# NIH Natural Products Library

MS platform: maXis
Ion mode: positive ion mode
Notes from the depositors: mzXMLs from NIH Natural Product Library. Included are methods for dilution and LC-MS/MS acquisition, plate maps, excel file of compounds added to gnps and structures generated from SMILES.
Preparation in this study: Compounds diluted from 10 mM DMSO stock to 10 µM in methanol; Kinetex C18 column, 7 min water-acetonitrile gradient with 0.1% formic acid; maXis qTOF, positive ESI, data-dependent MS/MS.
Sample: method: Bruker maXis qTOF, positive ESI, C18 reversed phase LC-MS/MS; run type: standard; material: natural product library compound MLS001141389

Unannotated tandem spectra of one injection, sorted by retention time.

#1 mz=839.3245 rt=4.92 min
+++ (above 25% of base peak): 193.096; 237.167; 253.101; 263.147; 266.159; 420.238; 423.099; 553.238; 554.232; 630.940.

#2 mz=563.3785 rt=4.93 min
+++ (above 25% of base peak): 118.096; 153.104; 174.058; 227.110; 240.919; 248.073; 411.068; 433.848; 533.293; 561.360.

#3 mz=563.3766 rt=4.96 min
+++ (above 25% of base peak): 111.081; 167.953; 181.076; 212.932; 237.158; 271.077; 275.176; 337.100; 561.356; 563.382.

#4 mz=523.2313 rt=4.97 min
+++ (above 25% of base peak): 271.099; 287.085; 313.058. ++ (5-25%): 182.963; 231.065; 239.241; 254.315; 257.078; 272.722; 330.974.

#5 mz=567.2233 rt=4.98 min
+++ (above 25% of base peak): 237.157; 263.141; 264.133; 309.064; 551.183; 564.384. ++ (5-25%): 156.011; 233.242; 378.048; 550.206.

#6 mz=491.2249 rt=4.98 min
+++ (above 25% of base peak): 233.125; 271.087; 491.228. ++ (5-25%): 107.965; 180.011; 234.131; 285.082; 316.164; 489.302; 489.345.

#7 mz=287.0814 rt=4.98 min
+++ (above 25% of base peak): 113.063; 178.998; 179.947; 198.050; 208.043; 228.172; 231.101; 270.089; 271.086; 287.083.

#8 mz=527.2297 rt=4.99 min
+++ (above 25% of base peak): 287.081; 288.084; 313.061. ++ (5-25%): 271.090; 289.094; 299.084; 314.063; 316.075; 382.155; 428.164.

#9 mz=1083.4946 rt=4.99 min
+++ (above 25% of base peak): 263.139; 535.231; 536.233; 537.242; 553.244. ++ (5-25%): 166.124; 192.105; 309.068; 538.258; 554.239.

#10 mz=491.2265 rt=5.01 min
+++ (above 25% of base peak): 233.129; 316.163; 491.227. ++ (5-25%): 107.973; 238.054; 242.115; 315.163; 342.058; 424.701; 469.670.

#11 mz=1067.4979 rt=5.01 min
+++ (above 25% of base peak): 263.137; 535.233; 537.247; 538.244; 553.235. ++ (5-25%): 237.152; 536.236; 539.249; 554.236; 554.261.

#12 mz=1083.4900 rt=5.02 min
+++ (above 25% of base peak): 263.136; 535.232; 537.248; 538.254. ++ (5-25%): 192.097; 208.092; 237.163; 549.197; 567.214; 568.225.

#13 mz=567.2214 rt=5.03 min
+++ (above 25% of base peak): 237.160; 238.160; 263.139; 309.064; 310.064. ++ (5-25%): 192.096; 264.142; 311.073; 327.069; 549.217.

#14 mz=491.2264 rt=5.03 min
+++ (above 25% of base peak): 233.126; 491.228. ++ (5-25%): 162.090; 169.859; 234.126; 253.935; 283.110; 316.165; 342.843; 367.119.

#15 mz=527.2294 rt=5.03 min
+++ (above 25% of base peak): 287.082. ++ (5-25%): 288.086; 313.061. + (below 5%): 204.082; 231.094; 232.082; 287.946; 305.198; 314.060; 398.153.

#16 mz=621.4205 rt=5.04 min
+++ (above 25% of base peak): 621.418. + (below 5%): 227.992; 259.105; 290.702; 311.995; 349.129; 450.867; 451.518; 491.218; 553.122.

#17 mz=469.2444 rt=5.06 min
+++ (above 25% of base peak): 190.086; 231.117; 232.116; 257.129; 271.086; 298.116; 300.137; 326.113; 328.132; 424.214.

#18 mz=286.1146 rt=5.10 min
+++ (above 25% of base peak): 107.979; 128.011; 130.030; 132.045; 138.125; 208.066; 246.039; 247.105; 270.053; 271.080.

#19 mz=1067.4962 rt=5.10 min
+++ (above 25% of base peak): 535.225; 537.249; 538.251. ++ (5-25%): 263.139; 294.084; 414.975; 536.237; 553.240; 554.246; 768.722.

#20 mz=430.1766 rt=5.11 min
+++ (above 25% of base peak): 243.114; 244.124; 271.086. ++ (5-25%): 111.056; 169.084; 185.093; 185.166; 200.114; 245.119; 286.011.

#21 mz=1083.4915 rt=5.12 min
+++ (above 25% of base peak): 263.138; 535.230; 536.233; 553.241. ++ (5-25%): 293.064; 537.238; 551.269; 554.248. + (below 5%): 188.209; 555.215.

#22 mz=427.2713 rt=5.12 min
+++ (above 25% of base peak): 168.079; 200.108; 243.112; 244.130; 271.086. ++ (5-25%): 112.062; 148.078; 158.059; 172.076; 185.166.

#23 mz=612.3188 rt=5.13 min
+++ (above 25% of base peak): 265.172; 271.087; 315.070; 382.156; 383.164; 511.237; 512.227; 535.228. ++ (5-25%): 146.091; 382.204.

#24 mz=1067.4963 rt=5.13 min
+++ (above 25% of base peak): 535.232; 536.231; 537.245; 538.247. ++ (5-25%): 144.884; 263.134; 271.090; 279.797; 539.231; 553.247.

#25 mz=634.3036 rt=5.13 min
+++ (above 25% of base peak): 97.994; 157.042; 271.095; 272.095; 294.091; 505.221; 506.231; 535.233; 634.297; 634.311.

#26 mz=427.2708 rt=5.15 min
+++ (above 25% of base peak): 97.106; 141.031; 163.047; 174.091; 175.097; 185.168; 200.108; 208.902; 225.125; 243.140.

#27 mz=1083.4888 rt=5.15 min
+++ (above 25% of base peak): 535.234; 553.227. ++ (5-25%): 192.103; 208.103; 263.142; 294.079; 536.233; 537.244; 553.257; 853.682.

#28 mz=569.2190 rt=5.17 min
+++ (above 25% of base peak): 131.087; 192.101; 236.751; 263.136; 284.137; 327.125; 342.128; 395.212; 535.235; 536.242.

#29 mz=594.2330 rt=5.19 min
+++ (above 25% of base peak): 174.092; 248.073; 267.115; 315.078; 319.186; 370.150; 384.972; 458.033; 591.308; 594.236.

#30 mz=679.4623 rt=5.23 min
+++ (above 25% of base peak): 102.069; 174.087; 214.952; 273.169; 392.818; 403.229; 438.203; 596.023; 618.836; 679.458.

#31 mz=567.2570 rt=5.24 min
+++ (above 25% of base peak): 133.089; 180.083; 192.103; 271.104; 309.728; 358.721; 408.168; 458.306; 535.223; 536.235.

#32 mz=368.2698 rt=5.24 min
+++ (above 25% of base peak): 161.073; 176.085; 202.104; 213.118; 258.164; 271.170. ++ (5-25%): 148.066; 227.083; 272.176; 335.060.

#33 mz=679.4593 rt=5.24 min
+++ (above 25% of base peak): 679.462. ++ (5-25%): 139.064; 219.072; 313.875; 382.275; 446.777; 506.081; 537.379; 551.041; 620.153.

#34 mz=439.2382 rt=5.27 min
+++ (above 25% of base peak): 174.095; 233.938; 250.180; 270.124; 273.047; 273.103; 284.141; 285.143; 302.070; 358.661.

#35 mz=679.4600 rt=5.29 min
+++ (above 25% of base peak): 679.460. + (below 5%): 166.085; 260.157; 270.832; 332.036; 354.201; 403.945; 461.218; 506.578; 553.782.

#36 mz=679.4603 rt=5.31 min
+++ (above 25% of base peak): 679.462. + (below 5%): 158.969; 370.870; 410.153; 447.328; 457.969; 482.944; 511.860; 666.913; 677.450.

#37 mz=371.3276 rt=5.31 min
+++ (above 25% of base peak): 112.115; 137.130; 161.076; 162.069; 241.061; 254.233; 258.168; 268.262; 268.319; 273.179.

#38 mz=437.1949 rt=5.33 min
+++ (above 25% of base peak): 169.041; 270.121; 437.201. ++ (5-25%): 208.216; 214.110; 258.148; 278.093; 281.120; 303.114; 305.122.

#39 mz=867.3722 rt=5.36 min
+++ (above 25% of base peak): 453.169; 454.172. ++ (5-25%): 455.169; 456.171. + (below 5%): 211.969; 296.041; 337.247; 359.314; 438.191; 445.088.

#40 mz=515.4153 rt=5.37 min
+++ (above 25% of base peak): 115.025; 155.054; 271.094; 272.089; 289.097; 290.099; 299.085; 317.094; 407.747; 437.194.

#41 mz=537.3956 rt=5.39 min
+++ (above 25% of base peak): 212.985; 233.027; 281.109; 320.087; 323.064; 324.134; 338.058; 414.101; 438.245; 537.401.

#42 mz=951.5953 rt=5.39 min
+++ (above 25% of base peak): 437.196; 439.204. ++ (5-25%): 107.967; 128.956; 273.861; 279.080; 303.130; 438.194; 529.834; 539.225.

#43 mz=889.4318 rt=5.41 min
+++ (above 25% of base peak): 437.194; 438.199. ++ (5-25%): 185.904; 187.043; 303.122; 385.961; 475.234; 476.240. + (below 5%): 247.735; 340.041.

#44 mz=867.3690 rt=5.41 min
+++ (above 25% of base peak): 453.171; 454.179. ++ (5-25%): 107.963; 159.094; 239.103; 344.884; 387.982; 625.882; 637.808; 749.728.

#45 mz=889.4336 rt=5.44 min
+++ (above 25% of base peak): 437.195; 438.197; 475.233. ++ (5-25%): 163.202; 177.115; 323.134; 324.119; 476.234; 511.690; 675.080.

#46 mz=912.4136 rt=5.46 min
+++ (above 25% of base peak): 460.174; 461.176. ++ (5-25%): 271.093; 363.118; 453.241; 475.238. + (below 5%): 364.126; 400.163; 459.154; 462.183.

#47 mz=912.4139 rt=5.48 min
+++ (above 25% of base peak): 460.174; 461.175. ++ (5-25%): 363.122; 400.168; 462.177; 475.237; 494.158. + (below 5%): 364.133; 453.966; 477.148.

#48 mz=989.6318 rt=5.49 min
+++ (above 25% of base peak): 475.237; 537.398. ++ (5-25%): 389.158; 391.167; 476.236; 477.241; 482.152; 535.219; 538.398; 705.749.

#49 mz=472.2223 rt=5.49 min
+++ (above 25% of base peak): 174.090; 233.127; 322.195; 327.079; 337.063; 376.132; 383.067; 424.173; 460.140; 460.209.

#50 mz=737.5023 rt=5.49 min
+++ (above 25% of base peak): 737.502. ++ (5-25%): 166.876; 212.973; 335.902; 339.157; 412.817; 434.183; 528.203; 710.505. + (below 5%): 735.388.

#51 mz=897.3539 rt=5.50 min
+++ (above 25% of base peak): 460.175. ++ (5-25%): 363.123; 364.122; 461.175; 462.184; 475.225. + (below 5%): 285.836; 323.129; 475.262; 482.151.

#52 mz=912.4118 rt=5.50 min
+++ (above 25% of base peak): 363.121; 460.174; 461.176. ++ (5-25%): 364.124; 462.177; 475.244. + (below 5%): 271.097; 281.120; 457.163; 494.145.

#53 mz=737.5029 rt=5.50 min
+++ (above 25% of base peak): 737.504. ++ (5-25%): 476.229; 568.330. + (below 5%): 123.039; 340.081; 475.229; 526.279; 572.285; 608.099; 637.652.

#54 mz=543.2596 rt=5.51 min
+++ (above 25% of base peak): 271.089; 286.073; 301.101; 329.086; 382.154; 383.159; 414.186; 415.194. ++ (5-25%): 319.110; 347.099.

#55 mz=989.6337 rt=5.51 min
+++ (above 25% of base peak): 475.231; 476.236; 537.399. ++ (5-25%): 129.991; 477.239; 494.159; 535.240; 537.204; 537.217; 538.396.

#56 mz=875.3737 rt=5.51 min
+++ (above 25% of base peak): 281.119; 323.129; 438.190. ++ (5-25%): 282.117; 324.133; 325.137; 363.114; 439.203; 460.178. + (below 5%): 462.174.

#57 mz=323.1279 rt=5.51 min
+++ (above 25% of base peak): 129.085; 179.078; 193.101; 194.068; 225.088; 226.094; 281.121; 282.090; 282.113; 295.130.

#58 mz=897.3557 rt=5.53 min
+++ (above 25% of base peak): 460.174; 461.176. ++ (5-25%): 363.121; 462.175. + (below 5%): 323.128; 324.133; 364.122; 482.156.

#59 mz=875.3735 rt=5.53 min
+++ (above 25% of base peak): 323.129. ++ (5-25%): 281.117; 282.124; 324.132; 438.190; 439.196; 460.176. + (below 5%): 295.122; 461.182; 482.158.

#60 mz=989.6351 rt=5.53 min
+++ (above 25% of base peak): 475.231; 476.240; 537.391. ++ (5-25%): 365.139; 460.177; 477.238; 478.236; 482.157; 535.225; 538.413.

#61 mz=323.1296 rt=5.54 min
+++ (above 25% of base peak): 115.040; 130.075; 150.124; 199.110; 216.794; 225.091; 239.105; 251.104; 281.119; 282.125.

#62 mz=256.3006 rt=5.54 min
+++ (above 25% of base peak): 105.900; 110.974; 151.956; 152.003; 210.072; 225.083; 228.169; 238.094; 253.115; 256.299.

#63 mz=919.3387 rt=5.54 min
+++ (above 25% of base peak): 482.155. ++ (5-25%): 242.060; 460.172; 461.177; 483.157; 677.978; 789.987. + (below 5%): 176.988; 545.975; 913.334.

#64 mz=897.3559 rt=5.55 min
+++ (above 25% of base peak): 460.175; 461.178. ++ (5-25%): 363.121; 364.125; 462.184. + (below 5%): 281.119; 323.128; 324.131.

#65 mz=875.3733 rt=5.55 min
+++ (above 25% of base peak): 323.129; 324.133. ++ (5-25%): 281.118; 282.122; 438.191; 439.193; 460.176. + (below 5%): 325.135; 440.193; 461.177.

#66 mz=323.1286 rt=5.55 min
+++ (above 25% of base peak): 155.088; 168.033; 171.075; 184.090; 225.093; 226.088; 253.115; 265.156; 281.118; 282.121.

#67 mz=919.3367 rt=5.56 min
+++ (above 25% of base peak): 460.177; 482.156; 483.162. ++ (5-25%): 156.039; 447.130; 461.176; 484.162; 706.246; 769.962; 789.990.

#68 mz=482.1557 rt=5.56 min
+++ (above 25% of base peak): 96.961; 107.112; 118.969; 132.997; 160.033; 179.035; 313.087; 328.073; 403.793; 482.155.

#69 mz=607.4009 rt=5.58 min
+++ (above 25% of base peak): 607.402. ++ (5-25%): 185.999; 246.180; 385.985; 417.416; 445.193; 448.137; 495.778; 567.600; 605.423.

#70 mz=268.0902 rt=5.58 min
+++ (above 25% of base peak): 103.048; 106.005; 156.980; 186.040; 225.102; 229.078; 251.117; 253.121; 264.111; 266.122.

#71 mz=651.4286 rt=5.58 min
+++ (above 25% of base peak): 651.426. ++ (5-25%): 133.082; 188.065; 240.122; 241.181; 271.091; 363.089; 482.152; 483.147; 642.779.

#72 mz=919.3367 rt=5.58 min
+++ (above 25% of base peak): 482.158. ++ (5-25%): 406.160; 436.139; 454.946; 460.170; 461.176; 483.152; 484.162; 677.694; 789.992.

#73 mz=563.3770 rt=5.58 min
+++ (above 25% of base peak): 563.378. ++ (5-25%): 106.060; 482.158. + (below 5%): 201.092; 231.940; 317.248; 445.071; 450.153; 478.781; 552.397.

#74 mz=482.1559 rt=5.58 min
+++ (above 25% of base peak): 480.168; 482.155. ++ (5-25%): 148.992; 261.050; 271.088; 290.047; 318.129; 348.126; 371.173; 419.182.

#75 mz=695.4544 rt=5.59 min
+++ (above 25% of base peak): 485.130; 540.617; 695.451. ++ (5-25%): 128.954; 466.820; 494.144; 512.153; 521.133; 544.142; 576.043.

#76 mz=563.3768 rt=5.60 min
+++ (above 25% of base peak): 563.375. ++ (5-25%): 124.089; 209.983; 277.124; 337.106; 342.224; 468.169; 476.180; 482.172; 561.528.

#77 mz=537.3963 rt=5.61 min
+++ (above 25% of base peak): 133.100; 175.959; 192.102; 242.063; 243.076; 281.108; 302.946; 326.877; 407.971; 452.135.

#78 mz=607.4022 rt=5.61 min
+++ (above 25% of base peak): 232.956; 607.401. ++ (5-25%): 295.157; 308.178; 337.107; 411.799; 414.874; 437.206; 540.065; 605.327.

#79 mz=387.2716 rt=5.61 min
+++ (above 25% of base peak): 387.270. ++ (5-25%): 152.135; 156.096; 196.141; 233.196; 237.870; 245.104; 271.081; 281.251; 344.876.

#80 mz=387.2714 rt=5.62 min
+++ (above 25% of base peak): 387.275. ++ (5-25%): 147.050; 153.977; 175.917; 183.023; 219.019; 239.093; 261.095; 263.739; 274.105.

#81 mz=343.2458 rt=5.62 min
+++ (above 25% of base peak): 343.246. ++ (5-25%): 116.063; 127.078; 133.098; 141.093; 189.030; 299.909; 300.099; 316.239; 341.143.

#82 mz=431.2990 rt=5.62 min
+++ (above 25% of base peak): 289.105; 431.298. ++ (5-25%): 133.067; 271.078; 286.082; 290.098; 313.100; 374.224; 381.082; 415.199.

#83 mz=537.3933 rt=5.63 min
+++ (above 25% of base peak): 261.128; 537.397. ++ (5-25%): 256.160; 262.096; 271.131; 288.115; 326.058; 369.217; 393.126; 517.170.

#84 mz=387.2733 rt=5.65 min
+++ (above 25% of base peak): 387.273. ++ (5-25%): 130.987; 163.151; 191.022; 209.185; 234.896; 242.103; 257.151; 280.964; 385.203.

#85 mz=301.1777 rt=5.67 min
+++ (above 25% of base peak): 97.066; 139.074; 140.913; 207.005; 211.031; 212.235; 219.924; 233.930; 258.113; 288.940.

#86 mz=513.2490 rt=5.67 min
+++ (above 25% of base peak): 143.014; 271.088; 272.094; 289.099; 290.101; 299.081; 317.095; 384.175. ++ (5-25%): 273.100; 300.084.

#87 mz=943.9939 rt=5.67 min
+++ (above 25% of base peak): 142.859; 271.087; 323.168; 453.118; 475.234; 510.240; 513.242; 513.329; 755.099; 764.920.

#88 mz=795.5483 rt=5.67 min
+++ (above 25% of base peak): 795.541. ++ (5-25%): 215.119; 269.834; 276.899; 415.133; 431.194; 472.219; 493.052; 650.034; 669.923.

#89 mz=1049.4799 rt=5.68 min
+++ (above 25% of base peak): 192.097; 536.239; 537.241; 537.394. ++ (5-25%): 237.155; 535.232; 537.457; 538.393; 539.402; 1049.490.

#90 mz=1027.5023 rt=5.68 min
+++ (above 25% of base peak): 271.089; 272.087; 273.102; 299.086; 384.168; 385.089; 386.193; 412.160; 513.248; 514.247.

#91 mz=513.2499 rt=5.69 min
+++ (above 25% of base peak): 143.020; 265.916; 271.089; 272.091; 273.103; 289.096; 299.082; 301.103; 317.093; 384.167.

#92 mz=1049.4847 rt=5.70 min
+++ (above 25% of base peak): 363.133; 535.236; 536.235; 537.246; 537.397. ++ (5-25%): 192.103; 221.139; 274.972; 538.248; 1049.495.

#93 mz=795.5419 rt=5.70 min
+++ (above 25% of base peak): 795.542. ++ (5-25%): 283.104; 365.284; 385.102; 424.222; 460.174; 498.726; 535.737; 640.138; 784.927.

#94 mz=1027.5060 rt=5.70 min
+++ (above 25% of base peak): 271.087; 273.102; 299.080; 384.171; 385.104; 386.188; 412.168; 513.234; 747.203; 785.330.

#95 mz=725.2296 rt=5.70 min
+++ (above 25% of base peak): 385.104; 386.100. ++ (5-25%): 128.959; 140.109; 156.953; 158.004; 187.106; 253.124; 363.118; 396.084.

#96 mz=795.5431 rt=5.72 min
+++ (above 25% of base peak): 795.552. ++ (5-25%): 107.969; 270.911; 385.106; 392.144; 415.094; 583.154; 684.785; 705.274; 745.081.

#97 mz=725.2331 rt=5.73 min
+++ (above 25% of base peak): 178.070; 209.107; 385.106; 386.111; 387.104; 398.110; 507.018; 530.997; 561.674; 722.326.

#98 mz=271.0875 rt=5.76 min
+++ (above 25% of base peak): 271.087. ++ (5-25%): 216.081; 242.085; 243.090; 244.094. + (below 5%): 200.148; 201.829; 217.076; 220.072; 256.095.

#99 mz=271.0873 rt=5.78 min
+++ (above 25% of base peak): 242.085; 243.093; 271.087. ++ (5-25%): 215.073; 244.097. + (below 5%): 115.054; 216.083; 218.080; 241.074; 245.097.

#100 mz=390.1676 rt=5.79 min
+++ (above 25% of base peak): 390.167. ++ (5-25%): 112.050; 153.070; 175.790; 253.824; 275.094; 283.269; 305.101; 365.683; 388.326.

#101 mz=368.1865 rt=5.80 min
+++ (above 25% of base peak): 143.085; 145.078; 167.888; 225.074; 261.095; 281.119; 282.121; 301.140; 323.128. ++ (5-25%): 148.851.

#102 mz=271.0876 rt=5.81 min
+++ (above 25% of base peak): 242.084; 243.089; 271.087. ++ (5-25%): 103.972; 142.125; 177.865; 215.068; 216.080; 217.088; 244.067.

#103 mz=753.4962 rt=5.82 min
+++ (above 25% of base peak): 753.499. ++ (5-25%): 346.234; 346.894; 414.756; 415.089; 421.157; 433.760; 559.393; 683.389; 708.745.

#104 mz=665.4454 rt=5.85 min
+++ (above 25% of base peak): 665.442. ++ (5-25%): 349.240; 533.715. + (below 5%): 107.969; 275.870; 281.892; 319.165; 401.217; 483.994; 509.467.

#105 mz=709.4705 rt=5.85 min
+++ (above 25% of base peak): 140.106; 709.471. ++ (5-25%): 226.944; 285.970; 288.919; 373.158; 438.336; 438.836; 555.089; 697.813.

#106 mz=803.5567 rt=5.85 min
+++ (above 25% of base peak): 537.394; 538.398. ++ (5-25%): 141.988; 209.228; 314.944; 357.140; 539.388; 540.405; 565.122; 661.747.

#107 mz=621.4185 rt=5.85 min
+++ (above 25% of base peak): 621.419. + (below 5%): 131.861; 186.945; 189.049; 411.697; 433.420; 562.584; 576.372; 579.319; 596.065.

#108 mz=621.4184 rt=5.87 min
+++ (above 25% of base peak): 621.419. ++ (5-25%): 294.211; 363.180; 475.816; 537.384. + (below 5%): 222.948; 317.223; 334.991; 536.234; 538.421.

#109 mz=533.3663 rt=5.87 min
+++ (above 25% of base peak): 533.365. + (below 5%): 259.855; 277.111; 325.221; 364.915; 375.218; 401.242; 409.218; 483.413; 528.446.

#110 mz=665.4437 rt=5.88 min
+++ (above 25% of base peak): 129.984; 192.947; 241.123; 269.864; 410.060; 418.128; 489.854; 573.371; 650.111; 665.442.

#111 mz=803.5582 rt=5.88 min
+++ (above 25% of base peak): 177.025; 220.940; 358.654; 390.782; 404.189; 405.186; 537.398; 538.396; 539.379; 705.041.

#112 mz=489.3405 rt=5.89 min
+++ (above 25% of base peak): 489.342. + (below 5%): 206.153; 299.148; 312.688; 321.131; 328.734; 344.766; 456.777; 459.671; 487.360.

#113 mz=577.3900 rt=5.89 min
+++ (above 25% of base peak): 577.396. ++ (5-25%): 240.956; 289.150; 294.037; 327.194; 349.048; 379.142; 486.415; 554.013; 575.418.

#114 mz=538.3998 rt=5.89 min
+++ (above 25% of base peak): 225.114; 312.136; 329.098; 330.251; 336.742; 357.029; 359.073; 451.489; 535.362; 538.393.

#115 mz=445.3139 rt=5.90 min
+++ (above 25% of base peak): 445.319. ++ (5-25%): 182.103; 189.940; 249.967; 272.331; 309.105; 329.199; 349.155; 385.821; 437.292.

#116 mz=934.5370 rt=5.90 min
+++ (above 25% of base peak): 420.135; 537.395. ++ (5-25%): 421.140; 538.397; 539.400. + (below 5%): 223.052; 337.707; 370.211; 438.145; 537.479.

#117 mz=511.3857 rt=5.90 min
+++ (above 25% of base peak): 228.056; 271.089; 278.073. ++ (5-25%): 135.006; 242.097; 245.232; 263.087; 317.093; 425.043; 478.411.

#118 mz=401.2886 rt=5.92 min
+++ (above 25% of base peak): 401.289. ++ (5-25%): 241.070; 269.071; 283.261; 287.081; 288.083. + (below 5%): 133.979; 185.148; 270.069; 350.107.
